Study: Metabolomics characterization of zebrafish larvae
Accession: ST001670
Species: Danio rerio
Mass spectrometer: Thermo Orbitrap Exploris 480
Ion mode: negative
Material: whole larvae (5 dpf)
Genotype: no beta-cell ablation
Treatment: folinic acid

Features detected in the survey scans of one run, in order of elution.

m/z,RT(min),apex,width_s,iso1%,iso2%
335.139,7.72,9.4e4,5,-,-
373.209,7.72,8.6e4,5,-,-
229.060,7.72,8.0e4,7,-,-
101.072,7.72,7.4e4,6,-,-
298.142,7.72,6.5e4,5,-,-
323.078,7.72,6.3e4,7,-,-
74.025,7.73,5.3e5,7,-,-
312.026,7.73,1.5e5,5,-,-
339.113,7.73,6.1e4,5,-,-
88.988,7.74,4.4e5,6,-,-
255.139,7.74,1.3e5,5,-,-
378.013,7.74,9.6e4,5,-,-
145.008,7.74,8.6e4,15,-,-
211.109,7.74,8.3e4,4,-,-
383.115,7.74,7.5e4,6,-,-
288.060,7.74,5.9e4,4,-,-
287.101,7.76,4.2e5,6,13,-
256.130,7.76,1.1e5,5,-,-
272.087,7.76,9.4e4,4,-,-
202.012,7.77,3.6e5,6,-,-
265.056,7.77,2.8e5,7,-,-
838.350,7.77,1.1e5,6,-,-
108.042,7.77,9.9e4,6,-,-
72.009,7.77,8.5e4,7,-,-
186.038,7.77,8.4e4,7,-,-
416.215,7.77,7.0e4,4,-,-
175.092,7.77,6.4e4,5,-,-
231.060,7.77,5.7e4,5,-,-
258.038,7.77,5.6e4,5,-,-
161.057,7.78,1.1e5,5,-,-
671.271,7.78,1.1e5,6,-,-
678.279,7.79,1.9e5,6,-,-
677.777,7.79,1.0e5,6,-,-
314.112,7.79,9.8e4,5,-,-
387.200,7.79,8.5e4,4,-,-
648.268,7.80,5.3e5,5,-,-
229.023,7.80,3.8e5,7,-,-
647.766,7.80,2.9e5,6,12,-
120.032,7.80,2.6e5,16,-,-
137.054,7.80,2.4e5,8,-,-
